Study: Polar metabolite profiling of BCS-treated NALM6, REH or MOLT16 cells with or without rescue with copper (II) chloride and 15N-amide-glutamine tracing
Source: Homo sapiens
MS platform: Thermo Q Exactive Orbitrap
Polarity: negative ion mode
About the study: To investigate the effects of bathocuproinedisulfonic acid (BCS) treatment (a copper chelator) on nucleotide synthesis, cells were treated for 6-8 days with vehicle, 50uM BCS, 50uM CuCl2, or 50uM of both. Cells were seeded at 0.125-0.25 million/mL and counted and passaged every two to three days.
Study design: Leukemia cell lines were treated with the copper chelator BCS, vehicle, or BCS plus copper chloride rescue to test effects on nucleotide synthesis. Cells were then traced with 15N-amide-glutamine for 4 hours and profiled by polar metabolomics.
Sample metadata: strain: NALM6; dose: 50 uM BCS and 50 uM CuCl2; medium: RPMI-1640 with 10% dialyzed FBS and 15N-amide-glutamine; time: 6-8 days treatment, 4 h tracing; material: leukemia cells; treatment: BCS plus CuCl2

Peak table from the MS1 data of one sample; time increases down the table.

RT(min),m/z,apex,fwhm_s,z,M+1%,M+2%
3.31,170.011,2.7e6,10,1,6,-
3.31,396.999,2.0e6,4,1,14,4
3.31,151.965,1.3e6,41,-,-,-
3.31,378.989,1.3e6,4,1,17,-
3.31,122.009,1.2e6,12,-,-,-
3.31,220.019,7.0e5,4,-,-,-
3.31,490.882,6.8e5,16,1,18,-
3.31,124.000,5.5e5,13,-,-,-
3.31,820.572,5.5e5,15,-,-,-
3.31,322.980,5.2e5,4,1,16,1
3.31,290.979,3.9e5,19,-,-,-
3.31,172.959,3.6e5,13,-,-,-
3.31,766.540,3.1e5,15,-,-,-
3.31,846.587,2.6e5,16,1,47,-
3.31,152.000,2.5e5,9,-,-,-
3.31,163.064,2.4e5,7,-,-,-
3.31,462.899,2.2e5,4,-,-,-
3.31,165.994,2.2e5,15,-,-,-
3.31,165.998,2.0e5,18,-,-,-
3.31,134.037,2.0e5,10,-,-,-
3.31,792.540,1.9e5,12,-,-,-
3.31,120.058,1.7e5,19,-,-,-
3.31,153.989,1.7e5,7,-,-,-
3.31,133.053,1.6e5,15,-,-,-
3.31,257.031,1.5e5,4,-,-,-
3.34,124.993,2.9e6,13,1,3,4
3.34,129.021,1.8e6,13,-,-,-
3.34,135.032,1.2e6,13,-,-,-
3.34,161.010,8.0e5,10,-,-,-
3.34,109.042,7.6e5,13,-,-,-
3.34,106.042,6.4e5,16,-,-,-
3.34,186.005,6.0e5,16,-,-,-
3.34,175.026,4.1e5,35,-,-,-
3.34,209.003,3.8e5,16,-,-,-
3.34,132.058,3.4e5,7,-,-,-
3.34,71.014,3.3e5,10,-,-,-
3.34,392.986,3.2e5,12,-,-,-
3.34,137.037,3.0e5,18,-,-,-
3.34,107.037,2.3e5,6,-,-,-
3.34,136.053,2.2e5,12,-,-,-
3.34,184.953,2.2e5,6,-,-,-
3.34,124.053,2.2e5,12,-,-,-
3.34,178.985,2.1e5,16,-,-,-
3.34,122.038,2.0e5,7,-,-,-
3.34,82.041,1.9e5,7,-,-,-
3.34,88.004,1.9e5,18,-,-,-
3.34,99.020,1.8e5,18,-,-,-
3.34,426.702,1.7e5,9,-,-,-
3.34,148.025,1.5e5,12,-,-,-
3.36,89.025,1.2e6,13,-,-,-
3.36,136.005,1.2e6,7,-,-,-
3.36,117.021,1.1e6,12,-,-,-
3.36,260.923,7.3e5,13,-,-,-
3.36,83.025,4.9e5,18,-,-,-
3.36,81.046,4.8e5,18,-,-,-
3.36,141.021,3.9e5,12,-,-,-
3.36,91.022,3.8e5,18,-,-,-
3.36,91.030,3.6e5,12,-,-,-
3.36,74.025,3.6e5,21,-,-,-
3.36,147.031,3.0e5,22,-,-,-
3.36,95.980,2.8e5,18,-,-,-
3.36,204.977,2.4e5,15,-,-,-
3.36,86.025,2.3e5,18,-,-,-
3.36,96.978,2.2e5,10,-,-,-
3.36,152.984,2.1e5,9,-,-,-
3.36,87.045,1.9e5,18,-,-,-
3.36,85.004,1.8e5,18,-,-,-
3.36,93.035,1.6e5,18,-,-,-
3.39,123.010,1.4e6,12,-,-,-
3.39,83.991,1.7e5,7,-,-,-
3.41,340.953,5.2e5,3,-,-,-
3.41,426.962,3.9e5,6,-,-,-
3.41,552.936,3.8e5,9,-,-,-
3.41,138.987,1.5e6,12,-,-,-
3.44,198.978,2.1e5,6,-,-,-
3.46,195.004,4.8e5,7,-,-,-
3.46,237.052,4.4e5,3,-,-,-
3.46,220.019,3.5e5,9,-,-,-
3.46,427.173,2.3e5,6,-,-,-
3.46,185.113,1.5e5,30,-,-,-
3.46,367.981,1.5e5,6,-,-,-
3.46,169.009,1.5e5,22,-,-,-
3.49,260.029,1.9e5,13,-,-,-
3.49,124.014,1.8e5,9,-,-,-
3.54,150.987,9.7e5,35,-,-,-
3.54,276.980,2.5e5,7,-,-,-
3.54,83.014,2.3e5,7,-,-,-
3.54,153.990,2.3e5,7,-,-,-
3.54,492.878,1.6e5,7,-,-,-
3.56,155.968,2.8e6,22,-,-,-
3.56,152.973,2.3e6,27,1,6,-
3.56,120.058,8.0e5,7,-,-,-
3.56,136.053,5.9e5,7,-,-,-
3.56,490.881,5.9e5,4,-,-,-
3.56,168.967,5.8e5,40,-,-,-
3.56,118.043,4.9e5,6,-,-,-
3.56,151.053,4.5e5,12,-,-,-
3.56,159.069,4.3e5,6,-,-,-
3.56,137.037,4.3e5,13,-,-,-
3.56,133.042,4.1e5,9,-,-,-
3.56,119.027,3.8e5,6,-,-,-
3.56,149.037,3.7e5,10,-,-,-
3.56,124.053,3.5e5,12,-,-,-
3.56,145.016,3.2e5,15,-,-,-
3.56,486.941,2.8e5,6,-,-,-
3.56,94.996,2.3e5,9,-,-,-
3.56,332.006,2.1e5,3,-,-,-
3.56,177.998,1.9e5,10,-,-,-
3.56,522.854,1.7e5,6,-,-,-
3.61,274.985,2.6e6,31,-,-,-
3.61,226.019,2.2e6,6,1,11,-
3.61,255.234,1.5e6,7,-,-,-
3.61,115.005,5.4e5,15,-,-,-
3.61,454.969,5.1e5,6,-,-,-
3.61,198.978,4.9e5,15,-,-,-
3.61,364.985,4.3e5,7,-,-,-
3.61,448.919,4.2e5,4,-,-,-
3.61,166.055,3.8e5,10,-,-,-
3.61,381.003,3.5e5,6,-,-,-
3.61,154.016,3.2e5,31,-,-,-
3.61,414.920,2.8e5,6,-,-,-
3.61,127.978,2.7e5,10,-,-,-
3.61,332.006,2.5e5,4,-,-,-
3.61,426.696,2.5e5,6,-,-,-
3.61,325.184,2.0e5,4,-,-,-
3.61,382.984,1.9e5,4,-,-,-
3.61,383.965,1.9e5,4,-,-,-
3.61,284.268,1.7e5,7,-,-,-
3.63,111.010,3.2e6,16,1,6,-
3.63,446.971,3.1e6,3,1,14,5
3.63,381.970,2.4e6,3,-,-,-
3.63,101.025,2.2e6,15,-,-,-
3.63,854.882,2.1e6,6,1,29,28
3.63,170.959,2.0e6,53,-,-,-
3.63,122.009,1.9e6,6,-,-,-
3.63,147.021,1.6e6,10,-,-,-
3.63,396.997,1.6e6,3,-,-,-
3.63,167.990,1.2e6,34,-,-,-
3.63,161.991,1.2e6,10,-,-,-
3.63,220.019,9.1e5,3,-,-,-
3.63,378.989,8.0e5,3,-,-,-
3.63,322.980,7.9e5,6,1,26,-
3.63,139.965,7.4e5,15,-,-,-
3.63,194.012,7.1e5,15,-,-,-
3.63,427.171,6.8e5,6,-,-,-
3.63,141.957,5.9e5,25,-,-,-
3.63,106.737,5.6e5,4,-,-,-
3.63,192.031,5.4e5,10,-,-,-
3.63,268.046,5.0e5,6,-,-,-
3.63,155.987,4.5e5,12,-,-,-
3.63,426.710,4.4e5,4,-,-,-
3.63,120.011,3.8e5,13,-,-,-
3.63,115.078,3.6e5,13,-,-,-
3.63,167.960,3.6e5,10,-,-,-
3.63,427.968,3.3e5,4,-,-,-
3.63,165.994,2.8e5,10,-,-,-
3.63,147.031,2.7e5,10,-,-,-
3.63,88.004,2.6e5,9,-,-,-
3.63,109.989,2.5e5,6,-,-,-
3.63,143.968,2.5e5,18,-,-,-
3.63,184.970,2.4e5,6,-,-,-
3.63,522.960,2.0e5,9,-,-,-
3.63,184.895,1.8e5,9,-,-,-
3.63,172.000,1.5e5,10,-,-,-
3.66,123.988,1.2e6,12,-,-,-
3.66,199.949,3.1e5,12,-,-,-
3.66,127.969,2.9e5,15,-,-,-
3.66,228.052,2.6e5,6,-,-,-
3.66,199.171,2.4e5,13,-,-,-
3.66,431.932,2.2e5,7,-,-,-
3.66,263.955,2.2e5,8,-,-,-
3.66,277.029,1.8e5,4,-,-,-
3.66,242.005,1.6e5,4,-,-,-
3.68,394.750,1.6e5,3,-,-,-
3.68,99.009,3.0e6,18,-,-,-
3.68,212.966,1.6e6,9,-,-,-
3.68,83.025,9.7e5,6,-,-,-
3.68,94.996,7.2e5,7,-,-,-
3.68,73.030,6.9e5,13,-,-,-
3.68,87.009,5.1e5,16,-,-,-
3.68,216.934,4.7e5,9,-,-,-
3.68,81.046,4.6e5,16,-,-,-
3.68,75.009,4.3e5,15,-,-,-
3.68,105.020,3.9e5,7,-,-,-
3.68,108.977,3.2e5,15,-,-,-
3.68,255.063,2.8e5,4,-,-,-
3.68,80.981,2.5e5,7,-,-,-
3.70,258.978,7.8e5,6,-,-,-
3.71,89.025,6.4e5,22,-,-,-
3.71,284.268,1.5e5,3,-,-,-
3.73,156.967,1.1e6,25,-,-,-
3.73,213.983,7.8e5,4,-,-,-
3.73,245.972,6.0e5,6,-,-,-
3.73,174.003,5.0e5,4,-,-,-
3.73,291.950,5.0e5,13,-,-,-
3.73,230.963,3.8e5,4,-,-,-
3.73,220.019,3.0e5,3,-,-,-
3.73,295.964,2.7e5,13,-,-,-
3.73,367.981,2.6e5,12,-,-,-
3.73,277.984,2.3e5,4,-,-,-
3.73,260.002,2.2e5,7,-,-,-
3.76,291.957,2.0e6,23,-,-,-
3.76,128.966,1.7e6,20,-,-,-
3.76,339.961,1.7e6,5,-,-,-
3.76,138.970,1.6e6,23,-,-,-
3.76,114.970,1.5e6,44,-,-,-
3.76,293.968,1.4e6,13,-,-,-
3.76,226.019,1.3e6,4,-,-,-
3.76,340.953,1.3e6,9,1,20,-
3.76,123.058,1.0e6,9,-,-,-
3.76,278.984,9.2e5,10,-,-,-
3.76,307.003,8.4e5,6,-,-,-
3.76,277.990,7.8e5,7,-,-,-
3.76,259.533,6.8e5,10,-,-,-
3.76,155.964,5.6e5,23,-,-,-
3.76,290.957,5.6e5,12,-,-,-
3.76,229.999,4.3e5,4,-,-,-
3.76,108.005,3.5e5,6,-,-,-
3.76,256.238,2.7e5,6,-,-,-
3.76,309.994,2.5e5,6,-,-,-
3.76,260.096,2.5e5,7,-,-,-
3.76,308.960,2.2e5,7,-,-,-
3.76,229.895,1.6e5,6,-,-,-
3.78,520.964,1.5e6,7,1,22,-
3.78,618.955,1.5e6,4,1,30,-
3.78,294.960,1.4e6,7,-,-,-
3.78,426.967,1.4e6,11,-,-,-
3.78,430.929,9.4e5,10,-,-,-
3.78,395.008,9.3e5,10,-,-,-
3.78,426.702,5.9e5,10,-,-,-
3.78,586.993,3.5e5,4,-,-,-
3.78,576.769,2.1e5,6,-,-,-
3.78,288.975,1.5e5,6,-,-,-
3.78,152.984,7.8e5,4,-,-,-
3.78,187.961,5.3e5,15,-,-,-
3.78,293.176,5.1e5,19,-,-,-
3.78,168.047,4.8e5,7,-,-,-
3.78,384.944,4.6e5,19,-,-,-
3.78,139.031,4.6e5,6,-,-,-
3.80,307.002,8.3e5,7,-,-,-
3.80,283.264,7.6e5,19,-,-,-
3.80,153.068,6.6e5,19,-,-,-
3.80,202.988,6.2e5,7,-,-,-
3.80,173.008,6.1e5,7,-,-,-
3.80,83.991,5.3e5,9,-,-,-
3.80,306.842,4.9e5,10,-,-,-
3.80,333.013,4.6e5,19,-,-,-
3.80,242.177,4.4e5,10,-,-,-
3.80,275.013,4.3e5,9,-,-,-
3.80,335.948,3.8e5,15,-,-,-
3.80,108.996,3.7e5,7,-,-,-
3.80,307.125,3.6e5,10,-,-,-
3.80,395.756,3.3e5,10,-,-,-
3.80,258.032,3.2e5,4,-,-,-
3.80,259.868,2.9e5,7,-,-,-
3.80,278.999,2.8e5,7,-,-,-
3.80,227.012,2.4e5,4,-,-,-
3.80,310.978,2.4e5,10,-,-,-
3.83,230.947,2.3e6,18,-,-,-
3.83,136.005,2.1e6,23,-,-,-
3.83,185.961,1.5e6,28,-,-,-
3.83,153.989,1.1e6,7,-,-,-
3.83,140.991,3.6e5,9,-,-,-
3.85,257.960,1.1e6,9,-,-,-
3.85,152.984,9.0e5,6,-,-,-
3.85,92.014,7.1e5,9,-,-,-
3.85,152.940,6.8e5,7,-,-,-
3.85,261.990,6.3e5,10,-,-,-
3.85,113.962,5.8e5,20,-,-,-
3.85,275.988,4.7e5,7,-,-,-
3.87,259.969,1.3e6,9,-,-,-
3.90,229.999,2.3e5,6,-,-,-
3.90,167.006,2.1e6,23,-,-,-
3.90,138.982,9.1e5,9,-,-,-
3.92,263.972,3.9e5,9,-,-,-
3.93,206.991,9.2e5,6,-,-,-
3.93,182.011,7.2e5,10,-,-,-
3.93,258.024,5.5e5,4,-,-,-
3.93,286.972,4.0e5,10,-,-,-
3.95,395.168,1.8e6,7,-,-,-
3.95,618.955,1.4e6,6,-,-,-
3.95,416.948,9.6e5,6,-,-,-
3.95,395.000,3.1e6,10,-,-,-
3.95,429.936,2.9e6,4,-,-,-
3.95,365.975,2.8e6,4,-,-,-
3.95,293.969,2.2e6,5,-,-,-
3.95,306.967,2.2e6,9,-,-,-
3.95,278.984,2.2e6,8,-,-,-
3.95,398.967,2.1e6,7,-,-,-
3.95,134.008,1.5e6,7,-,-,-
3.95,275.013,1.3e6,3,-,-,-
3.95,167.990,1.1e6,9,-,-,-
3.95,340.953,1.1e6,5,-,-,-
3.95,200.984,1.1e6,7,-,-,-
3.95,306.843,1.0e6,12,-,-,-
3.95,149.999,8.6e5,9,-,-,-
3.95,383.950,7.8e5,6,-,-,-
3.95,302.015,5.3e5,7,-,-,-
3.95,244.008,3.5e5,7,-,-,-
3.97,136.005,2.2e6,15,-,-,-
3.97,152.984,1.5e6,16,-,-,-
3.97,153.008,1.4e6,6,-,-,-
3.99,259.965,1.4e6,3,-,-,-
4.00,395.180,1.8e6,8,-,-,-
4.00,138.970,1.4e6,13,-,-,-
4.00,246.985,1.3e6,10,-,-,-
4.00,176.985,1.1e6,9,-,-,-
4.00,257.939,8.8e5,7,-,-,-
4.00,141.986,8.4e5,9,-,-,-
4.02,94.981,3.1e6,16,-,-,-
4.02,257.960,2.0e6,4,-,-,-
4.02,168.047,1.5e6,7,-,-,-
4.02,234.970,1.5e6,6,-,-,-
4.02,199.992,1.2e6,7,-,-,-
4.02,194.012,1.1e6,6,-,-,-
4.02,241.975,8.2e5,12,-,-,-
4.02,302.967,7.5e5,30,-,-,-
4.02,231.955,7.3e5,17,-,-,-
4.02,230.963,6.8e5,4,-,-,-
4.05,82.996,1.8e6,16,-,-,-
4.05,230.947,1.4e6,15,-,-,-
4.05,153.990,1.2e6,9,-,-,-
4.05,99.009,9.7e5,10,-,-,-
4.05,147.016,6.2e5,10,-,-,-
4.07,138.944,1.1e6,10,-,-,-
4.10,321.985,2.3e6,7,-,-,-
4.10,395.167,1.9e6,6,-,-,-
4.10,261.958,1.2e6,4,-,-,-
4.10,179.997,1.1e6,7,-,-,-
4.10,258.016,1.1e6,7,-,-,-
4.10,212.966,9.6e5,9,-,-,-
4.10,459.912,7.9e5,4,-,-,-
4.10,230.009,7.4e5,4,-,-,-
4.10,286.972,6.1e5,8,-,-,-
4.12,259.966,2.2e6,10,-,-,-
4.12,259.970,1.9e6,9,-,-,-
4.12,173.008,1.4e6,15,-,-,-
4.14,175.487,2.0e6,16,-,-,-
4.14,276.982,1.8e6,10,-,-,-
4.14,80.965,1.3e6,15,-,-,-
4.14,152.940,9.4e5,9,-,-,-
4.14,198.987,8.8e5,12,-,-,-
4.17,394.762,2.7e6,13,-,-,-
4.17,307.004,2.7e6,16,-,-,-
4.17,155.978,2.0e6,36,-,-,-
4.17,257.937,1.4e6,7,-,-,-
4.17,230.080,9.0e5,3,-,-,-
4.19,154.997,1.5e6,15,-,-,-
4.19,176.985,1.4e6,6,-,-,-
4.19,261.990,1.1e6,6,-,-,-
4.19,197.007,1.0e6,10,-,-,-
4.19,293.968,8.5e5,10,-,-,-
4.19,309.993,7.2e5,6,-,-,-
4.22,155.968,2.8e6,15,-,-,-
4.22,259.970,1.7e6,4,-,-,-
4.22,262.989,1.2e6,6,-,-,-
4.22,262.978,1.1e6,4,-,-,-
4.22,257.948,1.0e6,10,-,-,-
4.22,175.977,1.0e6,6,-,-,-
4.22,259.873,7.6e5,10,-,-,-
4.22,303.007,7.3e5,7,-,-,-
4.24,335.017,1.1e6,19,-,-,-
4.24,263.972,9.2e5,3,-,-,-
4.24,364.991,9.2e5,3,-,-,-
4.24,398.956,2.5e6,12,-,-,-
4.24,140.052,1.1e6,6,-,-,-
4.24,247.978,9.7e5,22,-,-,-
4.27,138.992,2.4e6,26,-,-,-
4.27,307.004,2.2e6,4,-,-,-
4.27,153.990,2.0e6,17,-,-,-
4.27,257.939,1.8e6,4,-,-,-
4.27,215.988,1.8e6,20,-,-,-
4.27,258.029,1.7e6,10,-,-,-
4.27,152.985,1.5e6,10,-,-,-
4.27,259.962,1.3e6,6,-,-,-
4.27,138.944,1.3e6,10,-,-,-
4.27,230.081,9.6e5,5,-,-,-
4.29,123.988,3.0e6,17,-,-,-
4.29,138.982,2.8e6,12,-,-,-
4.29,246.985,2.2e6,13,-,-,-
4.29,87.997,2.0e6,7,-,-,-
4.29,257.951,2.0e6,12,-,-,-
4.29,128.966,1.6e6,13,-,-,-
4.29,307.129,1.5e6,13,-,-,-
4.29,140.992,1.4e6,9,-,-,-
4.29,126.987,1.2e6,25,-,-,-
4.29,217.983,1.2e6,15,-,-,-
4.29,230.003,8.3e5,4,-,-,-
4.29,236.969,7.9e5,7,-,-,-
4.31,206.991,2.1e6,15,-,-,-
4.31,141.986,1.5e6,9,-,-,-
4.31,259.030,1.4e6,4,-,-,-
4.31,261.958,1.1e6,9,-,-,-
4.34,306.967,2.6e6,19,-,-,-
4.34,138.944,1.6e6,15,-,-,-
4.34,198.015,1.5e6,7,-,-,-
4.34,157.012,1.1e6,6,-,-,-
4.34,151.995,1.0e6,6,-,-,-
4.36,227.011,1.1e6,25,-,-,-
4.36,352.981,2.7e6,3,-,-,-
